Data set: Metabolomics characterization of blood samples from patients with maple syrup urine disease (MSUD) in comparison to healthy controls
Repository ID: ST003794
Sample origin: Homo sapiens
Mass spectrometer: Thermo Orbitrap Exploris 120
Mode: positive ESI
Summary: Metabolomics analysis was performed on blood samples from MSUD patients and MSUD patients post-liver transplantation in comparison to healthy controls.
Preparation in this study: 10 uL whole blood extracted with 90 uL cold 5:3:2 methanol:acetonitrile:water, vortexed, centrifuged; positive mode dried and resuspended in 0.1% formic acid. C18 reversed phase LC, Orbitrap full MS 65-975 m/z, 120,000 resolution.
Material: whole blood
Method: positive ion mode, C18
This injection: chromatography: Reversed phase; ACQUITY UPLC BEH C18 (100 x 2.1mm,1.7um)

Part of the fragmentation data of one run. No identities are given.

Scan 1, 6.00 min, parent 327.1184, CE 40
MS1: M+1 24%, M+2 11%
Big peaks [>30%]	181.0342; 260.1127; 278.1222
Mid-size peaks [5-30%]	98.9843; 135.0295; 145.0149; 153.0395; 163.0238; 165.0897; 174.9924; 182.0360; 199.0452; 237.0971; 255.1068; 261.1155; 279.1293; 286.0953; 304.1044
Small peaks [<5%]	89.0599; 164.0245; 165.0397; 179.1049; 200.0476; 237.1461; 256.1113; 268.1749; 284.1745; 305.1057

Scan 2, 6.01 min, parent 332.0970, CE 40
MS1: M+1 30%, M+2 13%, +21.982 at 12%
Big peaks [>30%]	165.0396; 235.0085; 253.0184; 291.0710
Mid-size peaks [5-30%]	68.9823; 147.0289; 181.0353; 207.0140; 217.0010; 225.0246; 236.0107; 292.0740; 303.0397; 309.0803; 316.2635
Small peaks [<5%]	86.9934; 91.0541; 163.0244; 166.0394; 183.0488; 189.0060; 203.1084; 210.1851; 213.1556; 213.1938; 254.0241; 303.1060; 310.0770

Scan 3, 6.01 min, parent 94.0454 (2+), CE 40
Big peaks [>30%]	62.0243; 71.0295
Mid-size peaks [5-30%]	62.5250; 63.0229; 71.5302; 72.0282; 82.0141; 100.0245
Small peaks [<5%]	73.5323; 80.0348; 82.5373

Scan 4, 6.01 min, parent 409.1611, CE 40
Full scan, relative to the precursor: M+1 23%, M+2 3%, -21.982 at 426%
Big peaks [>30%]	409.1613
Small peaks [<5%]	289.1036

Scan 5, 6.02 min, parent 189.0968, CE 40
Big peaks [>30%]	68.9826; 86.9930; 105.0034; 147.0498; 149.0234
Mid-size peaks [5-30%]	69.9836; 87.9939; 106.0045; 123.0140; 165.0611
Small peaks [<5%]	55.0548; 90.0180; 91.0544; 95.0860; 119.0855; 121.0277; 123.9905; 129.0397; 133.1020; 148.0520

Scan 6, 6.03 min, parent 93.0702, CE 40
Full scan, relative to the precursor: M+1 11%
Big peaks [>30%]	62.0243; 71.0295
Mid-size peaks [5-30%]	82.0142; 91.0545
Small peaks [<5%]	53.0390; 77.0389; 80.0347; 93.0701

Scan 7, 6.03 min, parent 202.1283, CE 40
Big peaks [>30%]	156.0385
Mid-size peaks [5-30%]	58.9983; 78.9616; 82.0143; 99.0298; 100.0249; 101.0090; 101.9776; 117.0392; 118.0650; 118.9920; 119.0552; 119.0731; 119.9879; 137.9989; 157.0409; 161.0443; 179.0550; 180.0563; 197.0653
Small peaks [<5%]	60.9512; 77.9654; 100.9810; 113.9641; 137.0664; 139.0192; 140.0552; 157.0721

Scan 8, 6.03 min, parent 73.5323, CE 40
Big peaks [>30%]	55.0548; 56.0500; 62.0245; 71.0295
Mid-size peaks [5-30%]	52.6735; 55.0187; 71.5303; 72.0285

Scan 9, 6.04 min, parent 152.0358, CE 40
Big peaks [>30%]	69.9833; 70.9801; 83.0151; 84.0116; 101.0256; 102.0221; 111.0100; 112.0061; 129.0204; 130.0166
Mid-size peaks [5-30%]	68.9824; 82.0143; 86.9931; 87.9940; 88.9904; 100.0248; 106.0044; 107.0006; 110.0091; 128.0192; 147.0309; 148.0271
Small peaks [<5%]	70.9583; 105.0037; 119.0353; 120.0333

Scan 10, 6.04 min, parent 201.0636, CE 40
Big peaks [>30%]	76.9644; 117.9904; 156.0385
Mid-size peaks [5-30%]	58.9539; 58.9985; 94.9748; 99.9802; 100.0248; 113.9639; 117.0397; 118.0654; 118.9918; 119.0724; 136.0008; 137.0213; 141.0066; 154.0416; 155.0464; 157.0723; 160.0369; 178.0481; 179.0552; 197.0665
Small peaks [<5%]	57.0707; 99.0298; 119.0555; 159.0173; 161.0427

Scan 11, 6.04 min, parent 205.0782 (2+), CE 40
Big peaks [>30%]	93.0702; 121.0647; 149.0232; 179.0550
Mid-size peaks [5-30%]	69.0340; 89.0597; 91.0547; 101.0082; 113.0082; 117.0367; 118.0456; 125.0522; 126.0421; 131.0182; 132.0423; 139.0237; 145.0507; 145.5505; 154.0544; 157.0341; 161.0452; 164.0911; 180.0576; 188.0702; 197.0656; 203.0554; 221.0668; 233.0663

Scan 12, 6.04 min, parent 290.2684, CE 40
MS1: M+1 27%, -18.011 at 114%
Big peaks [>30%]	242.2472; 290.2668
Mid-size peaks [5-30%]	56.0501; 57.0703; 74.0604; 88.0760; 235.0101
Small peaks [<5%]	58.0649; 58.0725; 60.0443; 70.0654; 71.0862; 71.0940; 80.9476; 85.1008; 86.0596; 89.0783; 106.0862; 107.0881; 108.0892; 118.0864; 122.0812; 165.0369; 188.0421; 228.2275; 243.2506; 253.0161; 272.2540

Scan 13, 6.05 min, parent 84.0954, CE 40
Big peaks [>30%]	53.0029; 55.0549; 56.0503; 56.0582; 57.0346; 63.0236; 72.0286
Mid-size peaks [5-30%]	63.9400

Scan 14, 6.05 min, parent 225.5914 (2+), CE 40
Big peaks [>30%]	91.0545; 93.0702; 121.0649
Mid-size peaks [5-30%]	55.0547; 69.0704; 83.0859; 95.0861; 100.1120; 102.1279; 113.0083; 118.0443; 122.0684; 126.0413; 132.0415; 145.0511; 148.0762; 154.0544; 154.5559; 165.0873; 179.0543; 181.1012; 197.0656; 221.0655; 233.0658; 303.0565
Small peaks [<5%]	57.0705; 131.0185; 169.0351

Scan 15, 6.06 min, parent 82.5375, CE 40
Big peaks [>30%]	55.0548; 71.0295
Mid-size peaks [5-30%]	62.0243; 72.0282
Small peaks [<5%]	53.0029; 53.0392; 63.0230; 80.0348; 80.0580

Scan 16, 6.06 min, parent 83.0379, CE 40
Big peaks [>30%]	55.0548; 71.0296
Mid-size peaks [5-30%]	53.0028; 62.0243; 72.0282
Small peaks [<5%]	53.0390; 56.0501; 56.0578; 63.0230; 80.0344

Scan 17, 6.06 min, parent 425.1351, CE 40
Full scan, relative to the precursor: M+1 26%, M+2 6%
Big peaks [>30%]	425.1338
Small peaks [<5%]	213.1464; 303.0810; 344.2166; 362.2289; 363.2308

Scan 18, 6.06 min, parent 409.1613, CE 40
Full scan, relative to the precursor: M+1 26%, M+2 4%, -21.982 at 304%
Big peaks [>30%]	409.1611
Small peaks [<5%]	289.1057

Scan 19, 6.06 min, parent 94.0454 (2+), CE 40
Big peaks [>30%]	62.0243; 71.0296
Mid-size peaks [5-30%]	62.5250; 63.0230; 71.5302; 72.0283; 82.0141; 100.0246
Small peaks [<5%]	67.0546; 80.0348; 82.5373

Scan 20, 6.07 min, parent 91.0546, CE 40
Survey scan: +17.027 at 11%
Big peaks [>30%]	91.0545
Mid-size peaks [5-30%]	65.0391
Small peaks [<5%]	73.0472

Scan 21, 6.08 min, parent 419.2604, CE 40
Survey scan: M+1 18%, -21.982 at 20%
Big peaks [>30%]	419.2606
Small peaks [<5%]	177.0882

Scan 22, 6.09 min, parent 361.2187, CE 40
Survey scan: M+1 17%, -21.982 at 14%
Big peaks [>30%]	361.2188
Small peaks [<5%]	70.0655; 256.2629; 300.2881

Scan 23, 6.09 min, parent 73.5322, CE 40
Big peaks [>30%]	55.0549; 56.0501; 62.0243; 71.0296
Mid-size peaks [5-30%]	55.0178; 61.0111; 63.6789; 71.5306; 72.0281

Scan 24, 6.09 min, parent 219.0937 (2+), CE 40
Big peaks [>30%]	107.0857; 135.0802; 152.0573; 193.0704; 219.0956; 235.0817
Mid-size peaks [5-30%]	69.0348; 76.9653; 91.0542; 101.0087; 105.0703; 108.0908; 113.0097; 125.0520; 131.0203; 133.0466; 136.0853; 139.0511; 143.0543; 152.5606; 157.0361; 161.0626; 161.5658; 175.0636; 194.0756; 211.0807; 217.0712; 247.0796

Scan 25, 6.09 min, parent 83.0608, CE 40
Big peaks [>30%]	55.0548
Mid-size peaks [5-30%]	53.0027; 62.0244; 71.0295; 72.0281
Small peaks [<5%]	53.0389; 56.0578

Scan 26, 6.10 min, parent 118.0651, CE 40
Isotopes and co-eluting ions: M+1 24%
Big peaks [>30%]	91.0544
Mid-size peaks [5-30%]	79.0546; 93.0702; 103.0543; 104.0622; 115.0543
Small peaks [<5%]	53.0391; 65.0390; 77.0388; 95.0492; 118.0643

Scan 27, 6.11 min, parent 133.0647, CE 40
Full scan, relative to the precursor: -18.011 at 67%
Big peaks [>30%]	79.0547; 105.0701; 133.0633
Mid-size peaks [5-30%]	77.0390; 91.0547; 95.0496; 103.0544; 106.0632; 123.0806
Small peaks [<5%]	53.0393; 71.9419; 92.9011

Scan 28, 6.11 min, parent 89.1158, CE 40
Big peaks [>30%]	72.0448; 89.1160
Mid-size peaks [5-30%]	72.0810; 87.0047
Small peaks [<5%]	71.0135

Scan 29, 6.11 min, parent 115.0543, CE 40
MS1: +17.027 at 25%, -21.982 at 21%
Big peaks [>30%]	74.0968; 115.0544
Mid-size peaks [5-30%]	70.0656
Small peaks [<5%]	72.0814

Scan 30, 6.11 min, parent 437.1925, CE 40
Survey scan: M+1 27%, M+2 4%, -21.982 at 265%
Big peaks [>30%]	437.1923
Small peaks [<5%]	303.1194

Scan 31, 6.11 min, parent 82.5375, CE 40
Big peaks [>30%]	55.0548
Mid-size peaks [5-30%]	62.0243; 71.0295
Small peaks [<5%]	53.0028; 53.0391; 72.0280; 80.0576

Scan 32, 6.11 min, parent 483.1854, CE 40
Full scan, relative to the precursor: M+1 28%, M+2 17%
Big peaks [>30%]	119.0855; 215.0397; 349.1124
Mid-size peaks [5-30%]	86.9930; 101.0082; 113.0078; 119.0200; 129.0034; 131.0191; 139.0239; 143.0185; 147.0134; 153.0034; 157.0338; 169.0341; 171.0141; 187.0456; 216.0420; 233.0521; 350.1141; 483.1827
Small peaks [<5%]	68.9829; 82.9982; 115.0239; 120.0886; 127.0246; 151.0238; 159.0148

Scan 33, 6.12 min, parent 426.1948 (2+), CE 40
Big peaks [>30%]	119.0851; 158.0494; 203.1274; 225.0863; 292.1219
Mid-size peaks [5-30%]	69.0338; 69.0702; 71.0856; 81.0696; 85.0284; 93.0695; 97.1011; 107.0852; 112.0752; 121.1014; 135.0801; 136.0362; 139.1107; 157.0343; 158.5510; 159.0495; 169.0351; 185.1151; 225.5864; 226.0853; 241.0544; 292.6238; 363.2292

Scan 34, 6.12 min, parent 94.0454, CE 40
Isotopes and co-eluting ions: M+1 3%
Big peaks [>30%]	62.0243; 71.0295
Mid-size peaks [5-30%]	63.0229; 72.0282; 82.0142
Small peaks [<5%]	67.0547; 80.0347

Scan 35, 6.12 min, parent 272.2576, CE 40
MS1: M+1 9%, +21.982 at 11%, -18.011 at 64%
Big peaks [>30%]	272.2545
Mid-size peaks [5-30%]	57.0703; 58.0656; 71.0859; 104.0706; 254.2475
Small peaks [<5%]	85.1006; 86.0597; 90.9083; 96.9216; 100.0754; 213.1888; 231.0827; 235.0777; 249.0900; 255.2481

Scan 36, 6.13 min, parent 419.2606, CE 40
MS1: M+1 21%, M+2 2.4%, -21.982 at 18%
Big peaks [>30%]	419.2606
Small peaks [<5%]	177.0876

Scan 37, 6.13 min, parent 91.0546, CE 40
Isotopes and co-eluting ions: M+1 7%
Big peaks [>30%]	91.0545
Mid-size peaks [5-30%]	65.0391
Small peaks [<5%]	73.0474

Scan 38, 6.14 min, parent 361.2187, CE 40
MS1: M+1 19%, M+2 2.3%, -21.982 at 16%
Big peaks [>30%]	361.2173
Small peaks [<5%]	95.0831; 145.1005; 146.1057; 204.1776; 218.1914; 232.2069; 244.2073; 246.1563; 259.2318; 300.2889; 342.2764

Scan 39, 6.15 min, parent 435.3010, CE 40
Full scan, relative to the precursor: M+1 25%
Big peaks [>30%]	435.3052
Small peaks [<5%]	119.0861; 303.0805; 378.2355; 380.2504; 381.2527; 398.2602; 399.2679; 416.2745; 417.2764

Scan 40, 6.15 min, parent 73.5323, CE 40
Big peaks [>30%]	55.0548; 56.0501; 71.0297
Mid-size peaks [5-30%]	55.4639; 56.0576; 57.0344; 62.0244; 71.5305

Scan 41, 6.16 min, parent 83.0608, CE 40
Big peaks [>30%]	55.0547
Mid-size peaks [5-30%]	53.0027; 62.0244; 71.0295
Small peaks [<5%]	53.0391; 56.0499; 56.0580; 72.0283; 83.0607

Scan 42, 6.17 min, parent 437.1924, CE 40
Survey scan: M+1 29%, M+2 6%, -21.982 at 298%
Big peaks [>30%]	437.1919
Small peaks [<5%]	303.1198

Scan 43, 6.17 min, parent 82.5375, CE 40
Big peaks [>30%]	55.0548
Mid-size peaks [5-30%]	62.0242; 71.0295
Small peaks [<5%]	53.0026; 53.0391; 72.0285; 80.0578

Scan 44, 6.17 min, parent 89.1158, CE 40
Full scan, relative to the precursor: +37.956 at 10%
Big peaks [>30%]	72.0448; 89.1160
Mid-size peaks [5-30%]	72.0810; 73.0477; 77.9993

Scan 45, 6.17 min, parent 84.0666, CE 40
Big peaks [>30%]	53.0029; 56.0503; 56.0581

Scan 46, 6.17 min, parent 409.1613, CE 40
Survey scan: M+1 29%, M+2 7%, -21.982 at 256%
Big peaks [>30%]	409.1610
Small peaks [<5%]	80.9482; 81.0688; 86.0976; 212.9758; 246.1751; 303.0616; 350.2530

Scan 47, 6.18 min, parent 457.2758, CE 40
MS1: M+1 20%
Big peaks [>30%]	457.2767
Mid-size peaks [5-30%]	119.0858
Small peaks [<5%]	89.0597; 214.0810; 303.0152; 303.0953

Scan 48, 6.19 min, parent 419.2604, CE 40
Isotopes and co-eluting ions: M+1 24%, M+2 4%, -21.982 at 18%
Big peaks [>30%]	419.2607
Small peaks [<5%]	70.0654; 177.0887; 312.3242; 356.3511; 357.3549

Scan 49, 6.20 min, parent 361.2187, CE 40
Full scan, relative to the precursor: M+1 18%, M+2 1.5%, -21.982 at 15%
Big peaks [>30%]	361.2183
Small peaks [<5%]	360.2880; 361.4310

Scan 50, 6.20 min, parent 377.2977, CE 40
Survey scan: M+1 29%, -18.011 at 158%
Big peaks [>30%]	359.2868
Mid-size peaks [5-30%]	119.0846; 145.1006; 203.1728; 217.1884; 231.2038; 243.2032; 258.2285; 341.2763; 360.2899; 377.2925
Small peaks [<5%]	81.0699; 93.0689; 95.0846; 105.0700; 107.0834; 133.1001; 147.1145; 159.1150; 163.1414; 173.1298; 185.1327; 213.2477; 245.1546; 303.0130; 303.0934; 323.2666; 359.1830

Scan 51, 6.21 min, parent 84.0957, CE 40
Big peaks [>30%]	53.0029; 56.0503; 56.0583
